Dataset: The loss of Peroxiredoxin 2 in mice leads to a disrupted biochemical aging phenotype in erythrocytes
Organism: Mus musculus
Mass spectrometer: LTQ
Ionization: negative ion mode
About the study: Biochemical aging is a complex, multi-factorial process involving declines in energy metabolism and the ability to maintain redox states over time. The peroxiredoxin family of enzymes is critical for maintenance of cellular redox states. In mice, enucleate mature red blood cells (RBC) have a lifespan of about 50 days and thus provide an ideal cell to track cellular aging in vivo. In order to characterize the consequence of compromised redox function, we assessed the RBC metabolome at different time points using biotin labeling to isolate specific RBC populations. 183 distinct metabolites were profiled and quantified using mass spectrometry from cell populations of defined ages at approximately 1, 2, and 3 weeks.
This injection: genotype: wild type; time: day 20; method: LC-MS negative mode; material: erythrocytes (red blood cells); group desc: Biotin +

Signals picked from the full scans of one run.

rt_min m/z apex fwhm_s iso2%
5.22 376.2 9.7e3 2 -
5.22 427.2 8.3e3 3 -
5.22 426.4 8.0e3 2 -
5.22 476.2 6.0e3 6 -
5.22 859.9 5.1e3 5 -
5.22 374.2 4.2e3 3 -
5.22 556.4 3.3e3 4 -
5.22 539.3 3.2e3 2 -
5.22 494.0 3.0e3 2 -
5.22 902.1 2.5e3 6 -
5.22 541.7 2.0e3 4 -
5.22 875.8 2.0e3 4 -
5.22 665.7 1.8e3 6 -
5.23 489.6 1.3e4 3 -
5.23 393.4 8.0e3 3 -
5.23 478.1 6.4e3 5 -
5.23 495.1 4.2e3 6 -
5.23 583.8 3.2e3 5 -
5.23 697.8 2.6e3 5 -
5.23 748.4 2.3e3 4 -
5.23 484.2 2.2e3 4 -
5.23 593.4 2.2e3 3 -
5.23 611.3 1.8e3 8 -
5.23 784.4 1.6e3 2 -
5.23 644.2 1.2e4 2 -
5.23 322.5 1.1e4 2 -
5.23 414.3 8.4e3 2 -
5.23 438.3 6.8e3 2 -
5.23 515.8 5.6e3 4 -
5.23 855.5 4.8e3 3 -
5.23 508.3 4.5e3 2 -
5.23 885.7 3.1e3 3 -
5.23 533.0 2.8e3 4 -
5.23 585.4 1.9e3 2 -
5.24 314.4 7.6e3 6 -
5.24 370.4 6.4e3 2 -
5.24 470.5 6.1e3 3 -
5.24 294.2 5.4e3 5 -
5.24 154.2 4.9e3 4 -
5.24 461.3 4.8e3 6 -
5.24 449.7 4.5e3 3 -
5.24 217.1 3.6e3 11 -
5.24 511.3 2.8e3 6 -
5.24 596.2 2.8e3 5 -
5.24 545.2 2.6e3 5 -
5.24 782.3 1.9e3 4 -
5.24 686.3 1.6e3 7 -
5.25 289.1 1.4e4 3 -
5.25 760.4 1.0e4 2 -
5.25 473.5 1.0e4 3 -
5.25 262.3 8.8e3 3 -
5.25 324.4 5.9e3 2 -
5.25 451.3 3.1e3 3 -
5.25 789.6 3.0e3 3 -
5.25 336.3 2.9e3 5 -
5.25 746.2 2.7e3 3 -
5.25 931.2 1.6e3 4 -
5.25 488.3 1.5e4 2 -
5.25 487.3 1.4e4 4 -
5.25 328.7 1.3e4 4 -
5.25 442.3 1.2e4 2 -
5.25 464.5 1.1e4 3 -
5.25 432.9 1.0e4 3 -
5.25 792.2 9.8e3 4 19
5.25 373.2 9.5e3 3 -
5.25 529.3 9.0e3 2 -
5.25 111.2 8.3e3 5 -
5.25 483.1 5.3e3 1 -
5.25 859.4 4.8e3 3 -
5.25 308.3 4.6e3 10 -
5.25 562.5 4.4e3 2 -
5.25 344.1 4.3e3 3 -
5.25 100.2 4.3e3 20 -
5.25 522.9 4.0e3 3 -
5.25 543.4 3.6e3 5 -
5.25 773.0 3.3e3 3 -
5.25 638.4 3.1e3 2 -
5.25 597.4 2.8e3 3 -
5.25 553.4 2.6e3 4 -
5.26 464.8 1.5e4 3 -
5.26 730.4 1.4e4 2 -
5.26 442.8 1.1e4 3 -
5.26 392.4 7.9e3 8 -
5.26 436.5 6.4e3 2 -
5.26 349.3 5.7e3 7 -
5.26 469.4 4.8e3 5 -
5.26 662.4 3.8e3 3 -
5.26 858.4 3.8e3 3 -
5.26 790.5 2.6e3 4 -
5.26 561.8 2.4e3 5 -
5.27 533.3 9.7e3 2 -
5.27 819.0 8.8e3 3 -
5.27 202.3 5.9e3 2 -
5.27 467.3 4.5e3 5 -
5.27 160.2 4.5e3 7 -
5.27 635.1 2.0e3 3 -
5.27 339.4 1.7e4 2 -
5.27 372.3 1.4e4 3 -
5.27 441.3 1.1e4 3 -
5.27 848.0 3.6e3 8 -
5.27 539.5 3.6e3 5 -
5.27 617.9 2.9e3 2 -
5.27 366.2 2.7e3 3 -
5.28 590.6 1.6e4 2 -
5.28 493.1 1.0e4 3 -
5.28 138.2 1.0e4 7 -
5.28 860.4 1.0e4 3 -
5.28 498.2 9.8e3 3 -
5.28 431.2 8.4e3 7 -
5.28 369.3 8.4e3 12 -
5.28 486.6 7.9e3 4 -
5.28 526.4 7.7e3 3 -
5.28 494.6 6.1e3 5 -
5.28 264.4 5.6e3 3 -
5.28 835.4 5.4e3 4 -
5.28 272.3 5.3e3 5 -
5.28 118.1 5.0e3 6 -
5.28 463.9 4.9e3 5 -
5.28 601.4 4.7e3 3 -
5.28 627.3 4.7e3 4 -
5.28 886.2 4.3e3 3 -
5.28 596.6 4.1e3 4 -
5.28 869.2 3.5e3 5 -
5.29 390.3 1.6e4 2 -
5.29 874.5 1.6e4 3 -
5.29 531.0 1.6e4 2 -
5.29 120.2 1.6e4 3 -
5.29 480.9 1.5e4 2 -
5.29 439.4 1.5e4 4 -
5.29 881.9 1.5e4 2 -
5.29 292.3 1.5e4 2 -
5.29 354.4 1.2e4 3 -
5.29 519.0 1.2e4 3 -
5.29 621.2 1.1e4 3 -
5.29 237.2 1.0e4 4 -
5.29 245.2 1.0e4 3 -
5.29 391.2 1.0e4 4 -
5.29 451.5 9.8e3 3 -
5.29 452.5 9.1e3 2 -
5.29 466.2 8.4e3 2 -
5.29 863.4 8.3e3 3 -
5.29 854.5 8.1e3 7 -
5.29 576.7 8.0e3 2 -
5.29 612.9 7.9e3 3 -
5.29 655.4 7.8e3 2 -
5.29 583.5 7.5e3 4 -
5.29 568.2 6.4e3 2 -
5.29 811.8 5.9e3 3 -
5.29 722.9 5.1e3 4 -
5.29 742.7 4.6e3 4 -
5.30 197.2 1.7e4 4 -
5.30 588.6 1.4e4 3 -
5.30 448.5 1.3e4 2 -
5.30 744.4 8.6e3 4 -
5.30 392.0 6.8e3 3 -
5.30 766.5 6.6e3 2 -
5.30 581.3 6.0e3 7 -
5.30 870.1 5.7e3 10 -
5.30 114.2 5.4e3 11 -
5.30 794.9 4.9e3 3 -
5.30 246.2 4.1e3 4 -
5.30 536.1 2.5e3 3 -
5.30 417.5 1.3e4 2 -
5.30 501.2 9.4e3 4 -
5.30 485.6 8.7e3 2 -
5.30 818.6 8.2e3 4 -
5.30 761.0 7.5e3 2 -
5.30 434.2 5.1e3 7 -
5.30 692.1 5.1e3 5 -
5.30 612.2 4.7e3 5 -
5.30 674.5 4.7e3 3 -
5.30 609.3 3.5e3 3 -
5.31 471.2 1.3e4 4 -
5.31 263.3 1.2e4 3 -
5.31 871.3 8.4e3 3 -
5.31 463.1 7.1e3 2 -
5.31 350.3 7.0e3 5 -
5.31 248.2 4.3e3 10 -
5.31 140.3 3.8e3 12 -
5.31 720.4 2.4e3 4 -
5.32 347.4 1.6e4 3 -
5.32 560.5 9.9e3 2 -
5.32 356.4 9.3e3 3 -
5.32 392.8 8.9e3 3 -
5.32 465.3 6.3e3 3 -
5.32 610.8 5.9e3 2 -
5.32 648.8 5.1e3 3 -
5.32 495.5 3.6e3 4 -
5.32 375.1 1.5e4 4 -
5.32 475.4 1.4e4 2 -
5.32 504.9 8.0e3 4 -
5.32 502.3 7.6e3 3 -
5.32 638.2 5.7e3 3 -
5.32 765.5 5.5e3 4 -
5.32 288.3 4.8e3 5 -
5.32 722.3 4.0e3 4 -
5.32 643.5 4.0e3 3 -
5.32 621.7 3.9e3 3 -
5.32 599.3 3.6e3 5 -
5.33 513.3 1.4e4 4 -
5.33 472.2 1.2e4 6 -
5.33 489.0 1.1e4 3 -
5.33 489.5 1.1e4 5 -
5.33 153.2 9.6e3 33 -
5.33 221.1 9.1e3 2 -
5.33 480.2 6.2e3 7 -
5.33 549.8 5.9e3 6 -
5.33 478.4 5.7e3 6 -
5.33 435.3 5.1e3 5 -
5.33 142.2 3.2e3 14 -
5.33 826.0 2.9e3 3 -
5.33 843.5 2.1e3 2 -
5.33 506.5 1.4e4 3 -
5.33 170.2 1.3e4 2 -
5.33 407.5 1.1e4 9 -
5.33 108.3 1.1e4 4 -
5.33 449.4 1.1e4 6 -
5.33 666.4 7.9e3 8 -
5.33 773.3 6.2e3 2 -
5.33 393.5 5.2e3 3 -
5.33 555.4 4.8e3 2 -
5.33 541.4 3.4e3 3 -
5.34 860.5 1.7e4 2 -
5.34 248.5 1.6e4 4 -
5.34 233.2 1.6e4 5 -
5.34 504.4 1.5e4 4 -
5.34 424.5 1.4e4 4 -
5.34 351.5 1.1e4 5 -
5.34 467.2 1.1e4 4 -
5.34 521.3 1.1e4 6 -
5.34 296.4 1.0e4 6 -
5.34 306.2 9.2e3 3 -
5.34 707.2 7.5e3 3 -
5.34 127.2 7.3e3 4 -
5.34 582.3 7.1e3 2 -
5.34 607.5 7.0e3 5 -
5.34 644.5 6.7e3 4 -
5.34 632.6 5.1e3 3 -
5.34 264.2 5.1e3 5 -
5.34 586.6 4.6e3 6 -
5.34 807.3 4.5e3 3 -
5.35 468.3 1.5e4 2 -
5.35 764.4 1.4e4 10 -
5.35 538.3 1.2e4 3 -
5.35 542.3 1.0e4 6 -
5.35 566.1 9.8e3 3 -
5.35 587.4 9.1e3 4 -
5.35 377.3 8.9e3 2 -
5.35 659.9 8.1e3 3 -
5.35 708.3 8.0e3 4 -
5.35 573.3 7.8e3 2 -
5.35 450.3 7.0e3 4 -
5.35 537.3 6.3e3 5 -
5.35 433.4 5.2e3 2 -
5.35 603.0 5.2e3 4 -
5.35 770.8 4.9e3 4 -
5.35 376.3 1.5e4 2 -
5.35 516.1 1.3e4 3 -
5.35 760.5 1.1e4 4 -
5.35 268.5 1.0e4 4 -
5.35 181.1 1.0e4 2 -
5.35 154.1 9.1e3 3 -
5.35 901.8 8.1e3 3 -
5.35 531.5 7.1e3 9 -
5.35 493.7 6.4e3 6 -
5.35 642.9 6.3e3 3 -
5.35 502.7 6.1e3 3 -
5.35 796.5 5.6e3 4 -
5.35 389.7 5.3e3 6 -
5.35 556.6 5.0e3 3 -
5.35 564.5 3.7e3 6 -
5.36 323.3 1.3e4 6 -
5.36 653.5 1.3e4 2 -
5.36 497.5 1.1e4 2 -
5.36 496.2 8.8e3 3 -
5.36 554.4 8.7e3 4 -
5.36 894.1 4.4e3 2 -
5.37 520.4 1.1e4 7 -
5.37 176.1 8.0e3 6 -
5.37 289.1 6.6e3 3 -
5.37 358.2 5.9e3 5 -
5.37 503.4 5.7e3 6 -
5.37 218.1 5.5e3 2 -
5.37 220.2 5.1e3 7 -
5.37 664.7 4.7e3 1 -
5.37 522.7 4.3e3 5 -
5.37 888.2 3.5e3 4 -
5.37 156.2 3.1e3 2 -
5.37 412.6 1.2e4 4 -
5.37 265.3 1.1e4 4 -
5.37 620.8 8.3e3 2 -
5.37 610.8 5.1e3 9 -
5.37 877.6 4.3e3 2 -
5.37 192.2 3.1e3 3 -
5.37 633.5 3.0e3 3 -
5.38 656.7 1.6e4 2 -
5.38 356.2 1.0e4 2 -
5.38 391.6 7.8e3 1 -
5.38 655.8 7.6e3 3 -
5.38 395.5 7.1e3 4 -
5.38 640.6 3.4e3 3 -
5.38 712.1 3.3e3 2 -
5.39 886.3 8.0e3 3 -
5.39 527.3 7.7e3 1 -
5.39 528.2 7.5e3 2 -
5.39 660.5 7.2e3 2 -
5.39 308.6 6.5e3 4 -
5.39 557.6 5.0e3 3 -
5.39 558.4 4.2e3 4 -
5.39 619.5 1.2e4 1 -
5.39 454.6 1.2e4 3 -
5.39 554.8 1.0e4 7 -
5.39 335.4 1.0e4 8 -
5.39 668.2 9.3e3 3 -
5.39 426.3 8.0e3 8 -
5.39 369.4 8.0e3 5 -
5.39 691.8 6.4e3 3 -
5.39 491.5 6.3e3 6 -
5.39 414.1 5.6e3 7 -
5.39 408.3 5.6e3 7 -
5.39 524.3 4.7e3 4 -
5.39 680.3 3.4e3 4 -
5.40 355.3 1.5e4 7 -
5.40 389.1 1.3e4 9 -
5.40 425.3 1.2e4 6 -
5.40 457.4 1.2e4 7 -
5.40 368.5 1.0e4 5 -
5.40 411.4 1.0e4 4 -
5.40 479.1 7.8e3 7 -
5.40 263.2 5.4e3 5 -
5.40 766.6 3.5e3 4 -
5.40 590.6 3.4e3 3 -
5.40 400.4 1.5e4 1 -
5.40 272.4 1.3e4 3 -
5.40 421.4 1.0e4 1 -
5.40 182.2 1.0e4 4 -
5.40 858.4 8.6e3 11 -
5.40 695.2 6.4e3 3 -
5.40 432.7 5.5e3 3 -
5.40 812.7 2.8e3 3 -
5.41 653.3 1.4e4 1 -
5.41 636.8 1.4e4 4 -
5.41 622.7 1.0e4 3 -
5.41 654.5 9.5e3 2 -
5.41 505.8 8.5e3 5 -
5.41 670.0 7.9e3 3 -
5.41 671.4 7.7e3 3 -
5.41 638.4 6.8e3 5 -
5.41 188.2 6.8e3 6 -
5.41 689.4 6.3e3 4 -
5.41 498.4 5.0e3 5 -
5.41 220.2 3.9e3 2 -
5.41 668.4 3.9e3 2 -
5.41 504.4 3.1e3 3 -
5.42 601.3 1.4e4 1 -
5.42 719.6 1.3e4 6 -
5.42 546.2 1.2e4 3 -
5.42 887.0 1.1e4 3 -
5.42 600.2 1.1e4 4 -
5.42 637.8 1.0e4 4 -
5.42 393.0 9.6e3 3 -
5.42 360.4 9.4e3 7 -
5.42 570.0 7.7e3 3 -
5.42 566.6 6.8e3 2 -
5.42 527.8 6.0e3 3 -
5.42 434.2 6.0e3 5 -
5.42 234.1 5.5e3 3 -
5.42 636.2 1.3e4 3 -
5.42 235.2 1.0e4 3 -
5.42 469.3 9.1e3 3 -
5.42 499.3 8.6e3 2 -
5.42 660.3 8.5e3 3 -
5.42 487.1 7.6e3 4 -
5.42 679.7 6.7e3 1 -
5.42 691.1 6.5e3 3 -
5.42 428.3 6.2e3 3 -
5.42 236.2 5.7e3 6 -
5.42 192.2 5.5e3 10 -
5.42 682.6 5.3e3 4 -
5.42 920.5 5.2e3 3 -
5.42 888.5 4.9e3 2 -
5.42 696.4 4.3e3 1 -
5.42 850.2 4.2e3 3 -
5.43 582.7 1.6e4 1 -
5.43 324.4 1.5e4 4 -
5.43 396.3 1.5e4 2 -
5.43 432.3 1.4e4 2 -
5.43 376.5 1.0e4 2 -
5.43 670.8 9.8e3 3 -
5.43 634.6 9.4e3 5 -
5.43 526.6 9.1e3 2 -
5.43 618.6 9.1e3 5 -
5.43 475.7 8.7e3 3 -
5.43 178.3 7.2e3 7 -
5.43 697.9 5.2e3 7 -
5.43 686.4 4.8e3 4 -
5.43 678.7 4.6e3 11 -
5.43 641.9 4.6e3 4 -
5.43 596.3 4.4e3 2 -
5.43 634.8 1.3e4 5 -
